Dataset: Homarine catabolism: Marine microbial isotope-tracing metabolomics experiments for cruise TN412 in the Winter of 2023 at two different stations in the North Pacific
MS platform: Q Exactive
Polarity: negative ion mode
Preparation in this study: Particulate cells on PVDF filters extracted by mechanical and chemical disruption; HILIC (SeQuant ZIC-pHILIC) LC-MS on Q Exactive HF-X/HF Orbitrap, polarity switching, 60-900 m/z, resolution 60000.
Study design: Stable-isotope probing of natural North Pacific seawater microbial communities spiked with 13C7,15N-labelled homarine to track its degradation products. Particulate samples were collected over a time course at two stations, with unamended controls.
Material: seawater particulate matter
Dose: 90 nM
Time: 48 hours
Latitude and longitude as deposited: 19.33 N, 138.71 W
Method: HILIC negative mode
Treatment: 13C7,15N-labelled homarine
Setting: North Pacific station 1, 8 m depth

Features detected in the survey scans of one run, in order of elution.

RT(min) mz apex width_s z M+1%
15.87 102.055 3.8e4 10 - -
15.87 80.916 3.6e4 9 - -
15.87 648.901 3.2e4 11 - -
15.88 352.824 5.6e4 20 - -
15.88 115.003 3.5e4 12 - -
15.92 576.758 5.1e4 25 - -
15.92 61.005 4.1e4 10 - -
15.92 472.773 3.5e4 7 - -
15.93 214.080 1.6e5 41 - -
15.95 117.018 9.0e4 14 - -
15.96 175.024 1.9e5 9 - -
15.96 61.027 7.6e4 14 - -
15.98 478.790 4.8e4 34 - -
15.98 161.008 3.3e4 7 - -
15.98 115.920 3.0e4 14 - -
15.99 117.091 8.2e4 81 - -
16.03 117.928 1.2e5 28 - -
16.03 232.874 6.1e4 28 - -
16.03 211.278 4.3e4 10 - -
16.03 147.008 3.8e4 10 - -
16.04 165.019 9.8e4 14 - -
16.04 358.841 9.0e4 43 - -
16.06 209.009 2.2e5 12 - -
16.06 238.891 1.9e5 38 - -
16.07 218.886 4.7e4 7 - -
16.07 205.035 2.8e4 7 - -
16.09 191.019 2.6e5 24 - -
16.11 380.823 5.2e4 30 - -
16.12 112.985 4.7e4 30 - -
16.12 294.849 4.6e4 54 - -
16.12 124.082 1.9e4 9 - -
16.14 111.008 3.2e4 21 - -
16.14 308.048 2.7e4 12 - -
16.15 61.027 6.5e4 11 - -
16.15 149.008 4.6e4 19 - -
16.15 134.915 4.3e4 66 - -
16.15 256.236 4.1e4 16 - -
16.15 165.040 3.4e4 11 - -
16.15 176.932 2.4e4 9 - -
16.17 102.055 4.1e4 15 - -
16.19 152.917 1.2e5 90 - -
16.19 199.170 3.1e4 5 - -
16.20 106.040 1.6e5 4 - -
16.22 254.857 6.8e4 14 - -
16.22 320.828 5.3e4 15 - -
16.22 109.040 4.6e4 5 - -
16.22 300.866 4.5e4 53 - -
16.22 123.901 3.4e4 25 - -
16.24 436.780 2.4e4 8 - -
16.25 61.027 5.9e4 11 - -
16.25 80.916 4.1e4 85 - -
16.25 212.876 3.8e4 35 - -
16.28 317.828 3.7e4 9 - -
16.28 149.008 3.7e4 12 - -
16.30 386.034 7.4e4 12 - -
16.32 360.821 3.1e4 12 - -
16.33 234.872 7.2e4 11 - -
16.33 162.893 5.9e4 12 - -
16.33 211.278 4.0e4 15 - -
16.33 312.856 3.6e4 18 - -
16.35 260.873 1.1e5 48 - -
16.35 237.871 7.3e4 15 - -
16.35 239.871 6.6e4 11 - -
16.35 242.873 5.8e4 10 - -
16.35 161.893 3.0e4 7 - -
16.35 226.943 2.8e4 14 - -
16.36 238.870 9.6e4 14 - -
16.36 237.124 6.5e4 179 - -
16.36 112.998 2.2e4 16 - -
16.38 240.871 9.9e4 16 - -
16.38 129.055 5.2e4 56 - -
16.38 124.036 2.4e4 9 - -
16.40 156.939 5.7e4 46 - -
16.40 236.870 5.2e4 12 - -
16.40 160.892 4.6e4 12 - -
16.40 318.827 3.4e4 6 - -
16.40 143.915 2.4e4 5 - -
16.41 61.017 1.3e5 10 - -
16.41 136.939 4.1e4 37 - -
16.41 157.011 3.7e4 15 - -
16.41 115.920 2.8e4 31 - -
16.43 80.011 4.6e4 63 - -
16.43 352.824 2.7e4 8 - -
16.44 61.027 7.1e4 9 - -
16.44 61.005 3.6e4 14 - -
16.44 165.040 3.1e4 10 - -
16.46 133.013 6.8e4 12 - -
16.46 86.024 3.6e4 12 - -
16.47 249.025 4.8e4 7 - -
16.47 283.629 3.8e4 26 - -
16.47 124.082 2.2e4 10 - -
16.49 61.036 7.2e4 14 - -
16.49 82.960 3.3e4 6 - -
16.51 109.040 1.4e5 4 - -
16.51 176.932 3.6e4 22 - -
16.51 93.017 2.9e4 6 - -
16.51 116.079 2.0e4 5 - -
16.54 134.894 1.0e5 68 - -
16.54 61.027 7.1e4 9 - -
16.57 199.170 4.7e4 13 - -
16.60 95.979 5.2e4 36 - -
16.60 78.918 2.9e4 23 - -
16.62 136.939 4.5e4 20 - -
16.62 61.010 3.4e4 8 - -
16.62 218.905 2.8e4 17 - -
16.64 224.906 1.4e5 92 - -
16.64 143.915 2.5e4 8 - -
16.65 65.013 2.1e5 6 - -
16.65 91.029 1.9e5 5 - -
16.65 132.056 1.2e5 5 - -
16.65 124.037 2.2e4 9 - -
16.67 115.003 3.8e4 7 - -
16.67 174.908 3.7e4 48 - -
16.67 93.017 3.1e4 9 - -
16.70 71.013 4.7e4 20 - -
16.72 134.894 1.2e5 14 - -
16.72 102.055 4.9e4 14 - -
16.72 112.985 3.8e4 26 - -
16.73 136.891 5.2e4 60 - -
16.73 180.958 3.8e4 6 - -
16.73 194.952 3.2e4 7 - -
16.75 258.882 6.0e4 34 - -
16.75 98.966 5.6e4 12 - -
16.75 176.932 3.0e4 11 - -
16.75 339.904 2.3e4 8 - -
16.77 195.906 4.3e4 35 - -
16.77 212.876 3.7e4 17 - -
16.77 211.278 3.5e4 15 - -
16.78 61.027 5.8e4 14 - -
16.78 165.040 3.0e4 10 - -
16.78 131.082 2.7e4 16 - -
16.80 214.081 1.4e5 29 - -
16.80 157.011 3.2e4 7 - -
16.80 124.084 2.6e4 12 - -
16.81 148.112 4.8e4 102 - -
16.81 97.958 2.8e4 12 - -
16.81 87.019 2.4e4 9 - -
16.83 184.938 3.8e4 53 - -
16.83 235.121 2.7e4 10 - -
16.88 337.906 5.0e4 34 - -
16.89 106.040 2.5e5 12 - -
16.91 135.970 2.4e4 7 - -
16.92 192.910 1.0e5 99 - -
16.92 61.027 6.9e4 13 - -
16.92 61.004 4.9e4 6 - -
16.92 211.278 3.5e4 14 - -
16.92 324.854 3.4e4 14 - -
16.92 92.024 3.3e4 9 - -
16.94 141.000 1.1e5 13 - -
16.94 114.935 3.3e4 36 - -
16.94 172.957 3.2e4 10 - -
16.96 143.915 3.0e4 14 - -
16.97 123.901 1.8e4 8 - -
16.99 61.036 8.0e4 20 - -
16.99 78.918 3.1e4 8 - -
17.00 61.027 6.2e4 8 - -
17.02 136.939 3.9e4 17 - -
17.04 122.967 1.8e5 147 - -
17.04 129.055 4.0e4 18 - -
17.04 115.920 3.3e4 29 - -
17.05 174.908 3.6e4 24 - -
17.07 158.993 3.2e4 7 - -
17.11 61.017 1.3e5 10 - -
17.11 136.942 2.4e4 9 - -
17.13 214.080 1.8e5 78 - -
17.13 264.899 8.3e4 53 - -
17.15 61.027 7.7e4 21 - -
17.15 98.966 5.6e4 24 - -
17.15 95.951 5.5e4 31 - -
17.15 364.847 3.4e4 10 - -
17.15 116.958 2.5e4 8 - -
17.15 87.019 2.2e4 10 - -
17.16 61.004 5.6e4 16 - -
17.19 134.985 3.6e4 13 - -
17.19 140.965 3.4e4 30 - -
17.21 83.024 1.4e5 5 - -
17.21 68.013 5.1e4 5 - -
17.21 169.098 4.9e4 52 - -
17.23 107.035 1.2e5 11 - -
17.23 82.029 5.7e4 5 - -
17.23 138.910 3.7e4 43 - -
17.23 163.062 3.3e4 7 - -
17.23 88.003 2.9e4 13 - -
17.23 71.013 2.6e4 6 - -
17.26 256.236 3.9e4 66 - -
17.26 330.871 3.6e4 8 - -
17.29 212.132 5.0e4 145 - -
17.29 283.629 3.9e4 44 - -
17.29 312.895 3.1e4 9 - -
17.29 144.975 2.1e4 6 - -
17.30 188.939 1.2e5 110 - -
17.30 339.904 2.5e4 10 - -
17.32 168.960 4.6e4 4 - -
17.35 61.036 7.6e4 10 - -
17.37 146.024 4.0e4 117 - -
17.39 87.019 2.2e4 7 - -
17.42 61.115 1.8e5 17 - -
17.42 212.876 4.7e4 50 - -
17.45 98.966 4.4e4 20 - -
17.45 211.278 4.0e4 36 - -
17.45 176.941 4.0e4 10 - -
17.45 78.958 3.6e4 13 - -
17.46 141.001 9.4e4 32 - -
17.48 214.080 1.7e5 14 - -
17.48 228.932 1.2e5 128 - -
17.49 337.906 4.3e4 44 - -
17.51 121.028 1.8e5 32 - -
17.51 330.871 3.4e4 15 - -
17.51 196.931 3.2e4 9 - -
17.51 184.938 3.2e4 9 - -
17.51 168.960 3.0e4 8 - -
17.51 124.042 2.5e4 8 - -
17.53 165.019 2.5e5 10 - -
17.53 262.908 6.9e4 40 - -
17.53 212.017 5.2e4 160 - -
17.53 81.045 3.2e4 8 - -
17.53 87.019 2.7e4 8 - -
17.54 222.915 1.4e5 141 - -
17.57 204.913 4.9e4 34 - -
17.57 144.975 3.0e4 15 - -
17.59 105.045 5.2e4 25 - -
17.59 118.040 3.4e4 9 - -
17.60 110.939 3.1e4 10 - -
17.60 174.908 3.0e4 14 - -
17.60 93.008 2.4e4 7 - -
17.62 82.029 5.6e4 11 - -
17.62 130.040 4.3e4 21 - -
17.67 83.024 2.4e5 9 - -
17.67 109.040 2.0e5 13 - -
17.67 68.013 1.0e5 17 - -
17.67 61.027 8.8e4 9 - -
17.67 122.035 5.7e4 17 - -
17.67 107.024 4.9e4 9 - -
17.67 136.051 4.6e4 25 - -
17.67 110.035 4.5e4 15 - -
17.67 134.985 2.7e4 14 - -
17.70 178.902 7.0e4 14 - -
17.71 107.035 1.3e5 18 - -
17.71 93.017 2.8e4 13 - -
17.73 114.933 1.8e5 14 - -
17.73 118.926 7.9e4 19 - -
17.73 145.051 6.4e4 27 - -
17.73 107.043 4.2e4 8 - -
17.73 115.920 3.5e4 16 - -
17.75 134.894 2.1e5 12 - -
17.75 214.080 1.5e5 73 - -
17.75 328.879 4.8e4 49 - -
17.75 195.905 4.7e4 13 - -
17.76 99.925 1.3e5 17 - -
17.76 196.885 3.4e4 7 - -
17.78 138.910 5.6e4 12 - -
17.78 136.891 5.6e4 26 - -
17.78 175.062 4.1e4 15 - -
17.78 95.024 4.0e4 23 - -
17.79 61.036 6.8e4 42 - -
17.81 61.027 7.6e4 49 - -
17.81 90.009 4.2e4 18 - -
17.81 78.918 3.9e4 28 - -
17.81 244.875 3.5e4 11 - -
17.81 143.915 2.8e4 11 - -
17.82 80.916 4.8e4 33 - -
17.82 157.051 4.7e4 8 - -
17.84 61.017 1.1e5 6 - -
17.84 71.013 3.0e4 10 - -
17.84 114.935 2.7e4 26 - -
17.86 165.040 2.6e4 7 - -
17.87 82.040 3.7e4 10 - -
17.90 96.976 3.4e4 100 - -
17.92 180.958 6.0e4 29 - -
17.95 123.901 3.9e4 11 - -
17.98 228.070 4.1e4 9 - -
17.98 314.886 3.1e4 11 - -
17.98 146.965 2.3e4 17 - -
17.98 124.090 2.0e4 10 - -
18.00 93.000 2.6e4 8 - -
18.00 172.957 2.4e4 15 - -
18.01 256.236 4.5e4 32 - -
18.01 196.931 2.9e4 16 - -
18.01 143.071 2.5e4 9 - -
18.01 95.951 2.3e4 8 - -
18.03 61.002 1.8e5 9 - -
18.03 150.066 4.4e4 17 - -
18.03 163.062 4.1e4 37 - -
18.03 148.051 4.1e4 7 - -
18.05 204.913 4.9e4 17 - -
18.06 121.028 1.2e5 16 - -
18.06 144.975 3.9e4 31 - -
18.08 134.916 3.5e4 8 - -
18.08 81.045 3.2e4 14 - -
18.09 107.035 1.7e5 17 - -
18.09 121.051 4.2e4 16 - -
18.09 87.019 3.5e4 21 - -
18.09 133.051 2.9e4 12 - -
18.11 115.920 3.4e4 16 - -
18.11 256.891 2.0e4 8 - -
18.14 109.941 2.6e4 10 - -
18.17 199.170 3.6e4 6 - -
18.17 134.918 3.3e4 11 - -
18.19 214.081 1.5e5 26 - -
18.19 122.035 4.5e4 17 - -
18.19 118.040 4.3e4 19 - -
18.19 82.040 4.2e4 15 - -
18.20 328.879 5.0e4 65 - -
18.20 78.918 3.5e4 14 - -
18.20 176.941 2.9e4 15 - -
18.22 61.005 5.2e4 23 - -
18.22 130.040 4.4e4 20 - -
18.22 95.024 3.9e4 5 - -
18.22 131.035 3.2e4 4 - -
18.22 157.086 2.9e4 8 - -
18.22 157.051 2.9e4 13 - -
18.22 107.024 2.8e4 11 - -
18.22 121.040 2.7e4 9 - -
18.23 162.959 2.0e5 134 - -
18.23 120.056 4.6e4 22 - -
18.23 71.013 3.9e4 14 - -
18.23 114.935 3.6e4 48 - -
18.25 328.925 5.0e4 20 - -
18.25 80.916 4.7e4 27 - -
18.27 61.115 1.5e5 36 - -
18.28 211.278 3.1e4 28 - -
18.30 80.011 5.3e4 94 - -
18.30 143.070 2.8e4 7 - -
18.33 107.035 1.4e5 21 - -
18.33 132.056 9.8e4 5 - -
18.33 283.629 3.8e4 91 - -
18.33 110.035 3.8e4 27 - -
18.35 109.040 1.4e5 13 - -
18.35 93.008 4.9e4 24 - -
18.35 148.051 3.7e4 19 - -
18.35 209.009 2.5e4 8 - -
18.35 133.032 2.1e4 6 - -
18.38 110.939 4.4e4 15 - -
18.38 61.010 3.7e4 9 - -
18.38 117.018 3.7e4 22 - -
18.38 115.920 3.3e4 7 - -
18.38 284.268 2.8e4 7 - -
18.38 276.901 2.7e4 12 - -
18.38 124.044 2.6e4 11 - -
18.39 146.965 2.9e4 12 - -
18.43 129.091 9.0e4 14 - -
18.43 154.971 3.0e4 16 - -
18.43 176.941 2.5e4 9 - -
18.44 199.170 4.3e4 73 - -
18.44 256.236 3.6e4 76 - -
18.44 334.896 2.2e4 8 - -
18.46 98.966 6.1e4 51 - -
18.47 129.055 5.0e4 131 - -
18.51 152.034 2.9e4 9 - -
18.51 124.043 2.1e4 6 - -
18.52 78.918 3.2e4 12 - -
18.52 170.027 2.8e4 13 - -
18.54 294.904 4.8e4 31 - -
18.54 130.040 4.2e4 17 - -
18.54 235.121 3.3e4 14 - -
18.55 226.937 3.0e4 15 - -
18.55 123.055 2.7e4 14 - -
18.57 140.965 4.3e4 87 - -
18.58 61.027 8.2e4 29 - -
18.58 144.975 4.8e4 12 - -
18.58 314.886 3.7e4 13 - -
18.58 178.902 3.4e4 7 - -
18.62 148.051 4.4e4 14 - -
18.63 82.960 3.4e4 19 - -
18.63 266.929 3.4e4 17 - -
18.63 95.024 2.4e4 7 - -
18.63 124.088 2.1e4 9 - -
18.63 99.019 2.1e4 12 - -
18.65 61.005 4.8e4 16 - -
18.65 115.920 3.3e4 9 - -
18.66 176.941 3.7e4 22 - -
18.66 87.019 3.0e4 7 - -
18.68 61.017 1.2e5 10 - -
18.68 184.937 1.0e5 46 - -
18.68 194.952 6.4e4 52 - -
18.68 109.941 3.9e4 59 - -
18.68 228.070 3.5e4 16 - -
18.68 146.965 2.6e4 15 - -
18.70 61.008 3.2e4 8 - -
18.70 88.987 3.2e4 9 - -
18.70 138.940 2.4e4 9 - -
18.71 122.035 4.8e4 14 - -
18.71 136.051 4.3e4 23 - -
18.71 107.024 3.3e4 5 - -
18.73 143.070 3.8e4 27 - -
18.73 290.903 3.4e4 17 - -
18.74 120.056 4.0e4 29 - -
18.76 117.018 3.7e4 7 - -
18.77 71.013 3.9e4 15 - -
18.77 196.935 2.6e4 14 - -
18.79 137.940 2.4e5 63 - -
18.79 212.132 4.0e4 38 - -
18.81 146.024 4.5e4 50 - -
18.81 72.008 4.1e4 14 - -
18.81 186.933 3.9e4 50 - -
18.81 258.882 3.5e4 6 - -
18.82 74.993 7.2e4 32 - -
18.82 87.019 2.9e4 10 - -
18.85 61.002 1.8e5 4 - -
18.85 61.027 7.5e4 31 - -
